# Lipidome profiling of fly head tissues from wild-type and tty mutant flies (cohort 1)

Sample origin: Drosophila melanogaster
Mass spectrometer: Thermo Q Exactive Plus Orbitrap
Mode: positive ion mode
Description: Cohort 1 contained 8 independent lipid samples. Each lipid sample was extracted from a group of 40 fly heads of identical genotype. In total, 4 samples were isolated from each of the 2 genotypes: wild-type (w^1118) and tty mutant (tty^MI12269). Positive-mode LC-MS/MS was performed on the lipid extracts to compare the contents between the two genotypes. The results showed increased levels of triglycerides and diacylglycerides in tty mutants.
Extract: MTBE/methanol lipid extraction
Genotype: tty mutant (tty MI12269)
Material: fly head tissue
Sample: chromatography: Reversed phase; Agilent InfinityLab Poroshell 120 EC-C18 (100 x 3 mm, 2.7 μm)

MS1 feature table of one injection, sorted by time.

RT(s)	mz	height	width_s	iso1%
479	495.340	9.4e4	11	27
479	414.183	5.4e4	19	-
479	316.194	5.1e4	13	-
480	446.921	4.7e4	21	-
480	473.327	1.5e5	12	58
480	479.940	6.6e4	23	-
481	302.139	1.2e5	29	23
481	810.521	7.9e4	12	45
481	453.906	7.7e4	23	-
481	300.309	1.8e5	13	23
481	928.620	1.1e5	12	-
481	320.919	5.5e4	23	-
482	433.888	2.3e5	23	-
482	414.277	1.9e5	11	-
482	458.861	4.7e4	20	-
482	452.870	4.7e5	23	-
482	844.281	6.4e4	16	-
482	349.141	5.0e4	16	30
483	766.494	1.6e5	13	-
483	451.314	1.5e5	11	56
483	650.137	7.5e4	13	-
484	450.915	8.2e4	20	-
484	414.779	7.6e4	14	33
484	451.909	2.9e5	23	12
484	884.594	2.1e5	11	47
485	445.917	4.2e5	23	-
485	473.949	9.3e4	21	-
485	392.766	7.0e4	13	-
485	453.873	6.2e4	16	-
485	454.867	4.1e5	22	10
485	840.567	3.7e5	12	48
485	722.468	3.1e5	12	38
485	475.946	1.8e5	23	-
485	929.623	5.8e4	11	-
485	384.311	4.7e4	39	-
486	328.215	1.5e5	13	19
486	335.258	6.8e4	19	30
486	392.264	1.7e5	13	-
486	468.844	7.8e4	21	-
486	399.193	4.8e4	12	-
